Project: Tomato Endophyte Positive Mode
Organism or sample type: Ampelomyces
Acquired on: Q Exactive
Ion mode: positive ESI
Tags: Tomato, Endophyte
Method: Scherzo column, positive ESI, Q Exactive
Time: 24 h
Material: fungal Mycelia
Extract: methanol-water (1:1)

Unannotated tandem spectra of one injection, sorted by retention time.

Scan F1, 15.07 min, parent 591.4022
# m/e, rel. int.
83.0854, 0.087
95.0856, 0.107
109.1008, 0.056
401.3417, 0.221
479.4255, 0.073
568.0908, 0.068
591.4020, 1.000

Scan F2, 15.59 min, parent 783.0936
# m/e, rel. int.
117.0333, 0.050
135.0439, 0.115
145.0283, 0.101
146.9963, 0.053
163.0391, 0.835
164.0425, 0.053
174.9916, 0.071
218.9966, 0.097
237.0071, 1.000
248.9906, 0.102
255.0175, 0.591
267.0012, 0.086
269.0335, 0.048
273.0282, 0.389
297.0283, 0.063
319.0128, 0.061
393.0132, 0.151
404.9979, 0.089
411.0239, 0.232
423.0085, 0.119
429.0345, 0.229
567.0310, 0.059

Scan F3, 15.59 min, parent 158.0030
# m/e, rel. int.
72.9374, 0.012
75.9356, 0.013
78.9972, 0.086
84.0446, 0.010
86.0965, 0.018
89.0386, 0.016
97.0076, 0.785
106.9919, 0.326
112.0757, 0.045
112.1121, 0.048
115.9641, 0.010
116.9609, 0.015
120.0237, 0.023
125.0025, 1.000
125.9607, 0.011
128.9509, 0.026
130.0079, 0.023
134.9720, 0.031
135.9454, 0.012
146.9612, 0.028
148.0186, 0.040
153.9561, 0.014

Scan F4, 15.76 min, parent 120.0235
# m/e, rel. int.
74.0603, 0.034
78.9306, 0.048
78.9972, 0.118
86.0038, 0.015
96.9409, 0.032
97.0077, 1.000
102.0131, 0.056
102.0914, 0.288
103.0544, 0.038
114.9519, 0.015
115.0061, 0.025
120.0236, 0.937

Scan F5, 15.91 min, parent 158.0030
# m/e, rel. int.
72.9374, 0.020
75.9356, 0.014
78.9972, 0.091
84.0447, 0.016
90.9478, 0.020
97.0076, 0.710
106.9919, 0.318
107.9502, 0.012
112.0757, 0.044
112.1120, 0.028
115.9639, 0.011
120.0235, 0.013
125.0025, 1.000
125.9610, 0.017
128.9507, 0.047
130.0079, 0.014
134.9717, 0.021
135.9455, 0.019
140.0707, 0.011
146.9613, 0.051
148.0186, 0.026
153.9558, 0.022

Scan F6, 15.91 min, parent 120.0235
# m/e, rel. int.
74.0603, 0.021
78.9307, 0.033
78.9972, 0.127
96.9412, 0.024
97.0076, 1.000
102.0130, 0.060
102.0913, 0.159
103.0542, 0.034
114.9517, 0.012
120.0236, 0.974

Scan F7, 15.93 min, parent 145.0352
# m/e, rel. int.
71.0494, 0.031
78.9972, 0.021
81.0336, 0.012
97.0076, 0.167
99.0441, 0.141
100.0757, 0.017
103.9555, 0.023
104.0085, 0.019
121.9662, 0.338
122.0192, 1.000
127.0389, 0.032
140.0298, 0.012
145.0353, 0.027

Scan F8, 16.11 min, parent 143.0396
# m/e, rel. int.
72.9379, 0.014
78.9972, 0.049
79.0185, 0.014
83.9303, 0.010
84.9598, 0.049
90.9482, 0.012
97.0077, 0.399
97.0284, 0.018
102.0133, 0.051
102.9703, 0.019
116.9720, 0.025
118.9677, 0.020
119.9510, 0.016
119.9620, 0.017
120.0237, 1.000
120.9812, 0.021
125.0235, 0.039
128.9505, 0.018
137.9717, 0.011
138.0341, 0.020

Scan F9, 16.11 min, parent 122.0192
# m/e, rel. int.
78.9973, 0.054
79.0180, 0.021
80.9309, 0.009
80.9453, 0.009
88.0232, 0.008
94.0651, 0.007
97.0077, 0.391
99.0033, 0.039
103.9555, 0.010
104.0087, 0.018
105.0700, 0.008
116.9662, 0.090
120.0237, 0.019
122.0193, 1.000

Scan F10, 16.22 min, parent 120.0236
# m/e, rel. int.
74.0604, 0.019
78.9308, 0.024
78.9973, 0.121
96.9414, 0.020
97.0077, 1.000
102.0131, 0.054
102.0914, 0.119
103.0544, 0.024
114.9519, 0.011
114.9709, 0.025
120.0237, 0.974

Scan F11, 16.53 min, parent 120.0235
# m/e, rel. int.
74.0604, 0.038
78.9307, 0.026
78.9972, 0.113
96.9412, 0.023
97.0077, 1.000
102.0131, 0.063
102.0548, 0.011
102.0914, 0.110
103.0542, 0.026
114.9709, 0.050
120.0236, 0.968

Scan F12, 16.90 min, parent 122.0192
# m/e, rel. int.
78.9973, 0.041
80.9451, 0.031
94.0653, 0.011
97.0077, 0.360
98.9557, 0.012
99.0032, 0.039
103.9556, 0.012
104.0085, 0.021
105.0700, 0.011
116.9662, 0.293
120.0236, 0.021
122.0193, 1.000

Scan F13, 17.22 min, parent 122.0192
# m/e, rel. int.
78.9973, 0.047
80.9453, 0.028
94.0651, 0.012
97.0077, 0.363
98.9557, 0.011
99.0033, 0.039
104.0085, 0.021
105.0700, 0.011
116.9662, 0.270
120.0240, 0.017
122.0193, 1.000

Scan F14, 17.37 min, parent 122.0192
# m/e, rel. int.
78.9973, 0.037
80.9453, 0.026
94.0652, 0.012
97.0077, 0.361
98.9556, 0.011
99.0033, 0.047
103.9556, 0.010
104.0087, 0.013
116.9662, 0.262
120.0237, 0.013
122.0193, 1.000

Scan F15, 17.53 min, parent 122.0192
# m/e, rel. int.
78.9972, 0.045
80.9452, 0.029
94.0651, 0.008
97.0077, 0.345
99.0033, 0.044
103.9554, 0.009
104.0088, 0.018
105.0699, 0.009
116.9662, 0.248
120.0233, 0.016
122.0193, 1.000

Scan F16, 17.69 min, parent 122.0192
# m/e, rel. int.
78.9973, 0.035
80.9451, 0.031
94.0653, 0.014
97.0077, 0.358
98.9557, 0.008
99.0034, 0.049
103.9556, 0.010
104.0084, 0.021
105.0700, 0.012
116.9662, 0.262
120.0239, 0.017
122.0193, 1.000

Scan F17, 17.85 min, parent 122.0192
# m/e, rel. int.
78.9973, 0.042
80.9452, 0.029
94.0652, 0.009
97.0077, 0.318
98.9556, 0.009
99.0033, 0.042
103.9557, 0.012
104.0085, 0.021
105.0699, 0.011
116.9662, 0.245
120.0235, 0.016
122.0193, 1.000

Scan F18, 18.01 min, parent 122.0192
# m/e, rel. int.
78.9973, 0.041
80.9452, 0.032
94.0649, 0.009
97.0077, 0.377
99.0034, 0.042
104.0085, 0.018
105.0698, 0.009
116.9662, 0.239
120.0237, 0.019
122.0193, 1.000

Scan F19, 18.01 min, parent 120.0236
# m/e, rel. int.
74.0605, 0.030
78.9308, 0.033
78.9972, 0.122
96.9415, 0.027
97.0077, 0.976
102.0128, 0.053
102.0914, 0.177
103.0543, 0.033
114.9711, 0.043
120.0237, 1.000
